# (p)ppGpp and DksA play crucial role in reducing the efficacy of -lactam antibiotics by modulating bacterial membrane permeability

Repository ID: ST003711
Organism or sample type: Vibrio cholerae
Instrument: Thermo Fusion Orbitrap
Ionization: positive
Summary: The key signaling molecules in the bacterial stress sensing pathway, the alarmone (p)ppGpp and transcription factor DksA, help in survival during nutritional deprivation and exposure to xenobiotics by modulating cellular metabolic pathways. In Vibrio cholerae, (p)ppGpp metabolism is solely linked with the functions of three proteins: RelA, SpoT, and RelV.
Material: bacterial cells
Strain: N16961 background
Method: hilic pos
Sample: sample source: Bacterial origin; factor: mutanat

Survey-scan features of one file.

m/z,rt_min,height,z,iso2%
717.399,21.16,5.4e3,-,-
368.241,21.16,5.3e3,-,-
659.440,21.19,6.9e3,-,-
190.823,21.22,5.5e3,-,-
458.600,21.22,5.1e3,-,-
246.160,21.25,6.5e3,-,-
658.510,21.25,5.5e3,-,-
822.754,21.25,5.1e3,-,-
308.233,21.25,5.0e3,-,-
198.160,21.28,6.3e3,-,-
760.221,21.28,5.8e3,-,-
934.269,21.28,5.3e3,-,-
540.447,21.28,5.1e3,-,-
191.118,21.28,5.0e3,-,-
721.393,21.31,6.2e3,-,-
425.663,21.31,6.1e3,-,-
232.144,21.31,6.0e3,-,-
680.398,21.31,5.0e3,-,-
228.813,21.34,6.2e3,-,-
388.731,21.34,5.8e3,-,-
159.113,21.34,5.6e3,-,-
512.564,21.34,5.0e3,-,-
192.138,21.37,1.6e4,-,-
364.342,21.37,5.4e3,-,-
400.641,21.37,5.1e3,-,-
631.487,21.40,5.7e3,-,-
606.465,21.40,5.6e3,-,-
116.071,21.40,5.4e3,-,-
221.138,21.43,5.6e3,-,-
649.458,21.46,5.4e3,-,-
178.123,21.49,3.4e4,-,-
766.310,21.49,7.3e3,-,-
101.096,21.49,6.4e3,-,-
230.810,21.49,5.3e3,-,-
976.127,21.49,5.1e3,-,-
269.211,21.49,5.1e3,-,-
390.729,21.52,5.4e3,-,-
969.175,21.52,5.0e3,-,-
555.557,21.55,8.1e3,-,-
905.426,21.55,5.0e3,-,-
821.708,21.61,5.0e3,-,-
184.144,21.64,4.3e4,-,-
663.435,21.64,7.2e3,-,-
98.060,21.64,5.0e3,-,-
144.121,21.67,6.7e3,-,-
306.300,21.67,6.1e3,-,-
101.107,21.70,7.6e3,-,-
624.436,21.73,5.7e3,-,-
583.510,21.73,5.6e3,-,-
438.631,21.73,5.5e3,-,-
550.629,21.75,5.3e3,-,-
467.168,21.78,5.4e3,-,-
112.076,21.78,5.1e3,-,-
367.705,21.78,5.0e3,-,-
567.537,21.81,6.6e3,-,-
108.081,21.81,5.7e3,-,-
137.046,21.81,5.7e3,-,-
538.163,21.81,5.4e3,-,-
329.765,21.84,7.0e3,-,-
381.217,21.84,6.3e3,-,-
909.345,21.84,5.1e3,-,-
511.194,21.87,6.0e3,-,-
954.237,21.87,5.3e3,-,-
117.139,21.90,5.6e3,-,-
178.134,21.93,1.2e4,-,-
553.560,21.93,7.1e3,-,-
955.198,21.93,5.4e3,-,-
414.215,21.96,8.1e3,-,-
143.118,21.99,6.6e4,-,-
240.866,21.99,6.6e3,-,-
438.379,21.99,5.6e3,-,-
614.484,21.99,5.4e3,-,-
876.508,21.99,5.1e3,-,-
474.268,22.02,6.0e3,-,-
606.291,22.02,5.6e3,-,-
137.107,22.02,5.5e3,-,-
860.534,22.02,5.2e3,-,-
502.265,22.02,5.0e3,-,-
99.117,22.05,5.4e3,-,-
131.118,22.05,5.1e3,-,-
680.398,22.08,5.4e3,-,-
390.660,22.08,5.1e3,-,-
911.342,22.11,6.3e3,-,-
532.532,22.11,5.0e3,-,-
128.143,22.14,1.8e4,-,-
200.184,22.14,5.5e3,-,-
185.148,22.14,5.2e3,-,-
990.104,22.17,7.4e3,-,-
839.604,22.17,5.4e3,-,-
351.330,22.17,5.3e3,-,-
342.683,22.20,6.2e3,-,-
159.113,22.20,5.6e3,-,-
578.317,22.20,5.3e3,-,-
946.249,22.20,5.2e3,-,-
101.096,22.26,5.1e3,-,-
969.176,22.29,5.5e3,-,-
760.220,22.29,5.3e3,-,-
764.349,22.32,6.0e3,-,-
403.111,22.35,6.0e3,-,-
293.196,22.38,5.1e3,-,-
881.463,22.38,5.0e3,-,-
448.687,22.38,5.0e3,-,-
888.416,22.43,6.1e3,-,-
115.087,22.43,5.3e3,-,-
766.310,22.43,5.3e3,-,-
230.810,22.46,7.1e3,-,-
179.064,22.46,5.2e3,-,-
974.131,22.49,7.2e3,-,-
139.070,22.49,5.7e3,-,-
464.661,22.52,5.3e3,-,-
915.336,22.52,5.2e3,-,-
436.634,22.58,5.3e3,-,-
567.536,22.61,6.3e3,-,-
873.478,22.61,6.2e3,-,-
257.247,22.61,5.6e3,-,-
967.178,22.61,5.4e3,-,-
532.533,22.67,5.1e3,-,-
735.370,22.70,5.0e3,-,-
190.823,22.73,6.3e3,-,-
844.635,22.73,5.8e3,-,-
555.557,22.85,5.4e3,-,-
